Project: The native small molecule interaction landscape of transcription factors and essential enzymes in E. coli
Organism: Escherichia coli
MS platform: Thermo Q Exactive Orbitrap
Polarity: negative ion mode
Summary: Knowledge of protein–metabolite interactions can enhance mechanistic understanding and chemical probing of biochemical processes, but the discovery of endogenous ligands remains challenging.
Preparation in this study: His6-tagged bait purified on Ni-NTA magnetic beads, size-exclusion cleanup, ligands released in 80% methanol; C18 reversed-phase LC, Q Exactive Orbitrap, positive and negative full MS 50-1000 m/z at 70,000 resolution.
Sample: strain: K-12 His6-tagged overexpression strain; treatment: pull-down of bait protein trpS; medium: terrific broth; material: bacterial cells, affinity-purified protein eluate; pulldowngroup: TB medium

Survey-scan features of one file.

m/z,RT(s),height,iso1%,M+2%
196.894,55,1.2e6,-,-
165.076,55,2.6e5,-,-
134.893,56,3.6e7,-,-
194.946,56,1.2e7,-,-
136.890,56,1.2e7,-,-
142.050,56,1.1e7,7,-
176.935,56,9.2e6,-,-
135.893,56,4.0e6,6,35
314.905,56,2.6e6,-,-
115.002,56,2.4e6,-,-
132.899,56,1.9e6,-,-
412.882,56,1.8e6,-,-
174.946,56,1.6e6,-,-
152.985,56,1.5e6,-,-
133.013,56,1.4e6,-,-
132.945,56,1.3e6,-,-
158.924,56,1.1e6,-,-
197.012,56,1.1e6,-,-
254.913,56,1.0e6,-,-
163.024,56,7.5e5,-,-
147.029,56,7.4e5,-,-
179.055,56,6.9e5,-,-
224.803,56,6.4e5,-,-
210.991,56,6.2e5,-,-
191.019,56,6.2e5,-,-
316.739,56,6.0e5,-,-
119.034,56,5.6e5,-,-
182.996,56,5.5e5,-,-
223.082,56,5.2e5,-,-
193.071,56,5.1e5,-,-
189.039,56,4.9e5,-,-
205.034,56,4.4e5,-,-
226.800,56,4.3e5,-,-
174.015,56,4.2e5,-,-
235.082,56,4.0e5,-,-
203.055,56,4.0e5,-,-
175.024,56,3.8e5,-,-
117.018,56,3.6e5,-,-
193.017,56,3.6e5,-,-
138.889,56,3.4e5,-,-
131.034,56,3.4e5,-,-
201.040,56,3.2e5,-,-
187.024,56,3.1e5,-,-
138.969,56,2.9e5,-,-
231.050,56,2.8e5,-,-
219.050,56,2.6e5,-,-
193.034,56,2.5e5,-,-
178.883,56,2.4e5,-,-
267.108,56,2.4e5,-,-
185.044,56,2.4e5,-,-
221.066,56,2.1e5,-,-
207.050,56,2.1e5,-,-
160.060,56,1.9e5,-,-
239.113,56,1.7e5,-,-
245.066,56,1.7e5,-,-
233.066,56,1.7e5,-,-
143.034,56,1.6e5,-,-
158.020,56,1.6e5,-,-
125.023,56,1.5e5,-,-
203.019,56,1.5e5,-,-
249.061,56,1.5e5,-,-
297.119,56,1.4e5,-,-
124.039,56,1.4e5,-,-
353.145,56,1.3e5,-,-
128.034,56,1.3e5,-,-
161.008,56,1.3e5,-,-
237.061,56,1.3e5,-,-
148.951,57,1.9e7,1,5
216.928,57,4.6e6,-,-
144.964,57,4.3e6,-,-
200.092,57,3.0e6,10,-
154.927,57,2.4e6,-,-
198.917,57,2.1e6,-,-
336.887,57,2.1e6,-,-
132.867,57,1.8e6,-,-
156.029,57,1.6e6,-,-
186.076,57,1.5e6,7,-
126.904,57,1.1e6,-,-
145.049,57,1.0e6,6,-
156.924,57,8.0e5,-,-
163.060,57,8.0e5,-,-
159.029,57,6.9e5,-,-
161.044,57,6.5e5,-,-
173.044,57,5.3e5,-,-
168.066,57,5.3e5,-,-
207.087,57,5.1e5,-,-
237.097,57,5.0e5,-,-
129.018,57,4.8e5,-,-
198.040,57,4.7e5,-,-
205.071,57,3.9e5,-,-
126.055,57,3.1e5,-,-
175.060,57,3.1e5,-,-
191.055,57,3.0e5,-,-
156.102,57,2.9e5,-,-
159.065,57,2.9e5,-,-
281.124,57,2.7e5,-,-
133.049,57,2.6e5,-,-
124.075,57,2.5e5,-,-
187.060,57,2.5e5,-,-
126.018,57,2.4e5,-,-
251.113,57,2.4e5,-,-
165.018,57,2.4e5,-,-
249.098,57,2.3e5,-,-
279.108,57,2.3e5,-,-
171.029,57,2.2e5,-,-
198.076,57,2.2e5,-,-
189.076,57,2.1e5,-,-
215.055,57,2.1e5,-,-
170.045,57,2.0e5,-,-
219.087,57,2.0e5,-,-
216.087,57,1.8e5,-,-
259.082,57,1.7e5,-,-
157.049,57,1.6e5,-,-
105.000,57,1.6e5,-,-
311.134,57,1.6e5,-,-
124.003,57,1.5e5,-,-
182.081,57,1.5e5,-,-
149.951,57,1.5e5,-,-
184.061,57,1.5e5,-,-
293.124,57,1.5e5,-,-
138.018,57,1.5e5,-,-
245.103,57,1.5e5,-,-
230.103,57,1.4e5,-,-
323.134,57,1.4e5,-,-
229.071,57,1.4e5,-,-
247.082,57,1.4e5,-,-
257.066,57,1.3e5,-,-
204.062,57,1.3e5,-,-
233.103,59,2.4e6,10,-
214.108,59,1.5e6,-,-
118.950,59,1.4e6,-,-
164.956,59,1.3e6,-,-
260.892,59,1.1e6,-,-
238.910,59,7.0e5,-,-
171.065,59,5.5e5,-,-
136.961,59,5.1e5,-,-
187.097,59,4.2e5,-,-
231.087,59,3.2e5,-,-
168.029,59,2.5e5,-,-
173.081,59,2.2e5,-,-
127.075,59,2.2e5,-,-
203.092,59,2.2e5,-,-
110.035,59,2.1e5,-,-
180.951,59,2.1e5,-,-
381.119,59,2.0e5,-,-
227.092,59,1.8e5,-,-
201.076,59,1.8e5,-,-
295.139,59,1.4e5,-,-
183.950,60,1.6e6,-,-
186.938,60,1.5e6,-,-
123.901,60,1.5e6,-,-
245.925,60,8.4e5,-,-
251.938,60,7.6e5,-,-
270.931,60,7.3e5,-,-
253.071,60,6.1e5,-,-
273.920,60,6.1e5,-,-
311.897,60,6.0e5,-,-
254.926,60,5.5e5,-,-
248.949,60,5.4e5,-,-
125.899,60,5.4e5,-,-
277.129,60,4.7e5,-,-
180.925,60,4.4e5,-,-
248.913,60,4.3e5,-,-
152.034,60,3.9e5,-,-
276.908,60,3.7e5,-,-
205.932,60,3.6e5,-,-
220.918,60,3.5e5,-,-
286.890,60,3.3e5,-,-
215.092,60,3.0e5,-,-
228.124,60,2.9e5,-,-
314.885,60,2.8e5,-,-
151.039,60,2.6e5,-,-
127.896,60,2.3e5,-,-
259.118,60,2.1e5,-,-
131.070,60,2.0e5,-,-
223.798,60,2.0e5,-,-
221.800,60,1.7e5,-,-
117.054,60,1.5e5,-,-
243.123,60,1.3e5,-,-
213.076,60,1.3e5,-,-
170.081,61,1.3e6,10,-
223.943,61,1.1e6,-,-
121.028,61,7.8e5,-,-
226.931,61,7.5e5,-,-
112.984,61,7.0e5,-,-
224.915,61,6.8e5,-,-
264.908,61,5.9e5,-,-
310.924,61,5.7e5,-,-
126.091,61,4.9e5,-,-
376.896,61,4.6e5,-,-
292.903,61,4.4e5,-,-
289.915,61,4.1e5,-,-
379.884,61,3.5e5,-,-
313.912,61,3.5e5,-,-
152.977,61,3.4e5,-,-
352.862,61,3.2e5,-,-
335.931,61,2.9e5,-,-
332.896,61,2.7e5,-,-
351.889,61,2.4e5,-,-
212.000,61,2.4e5,-,-
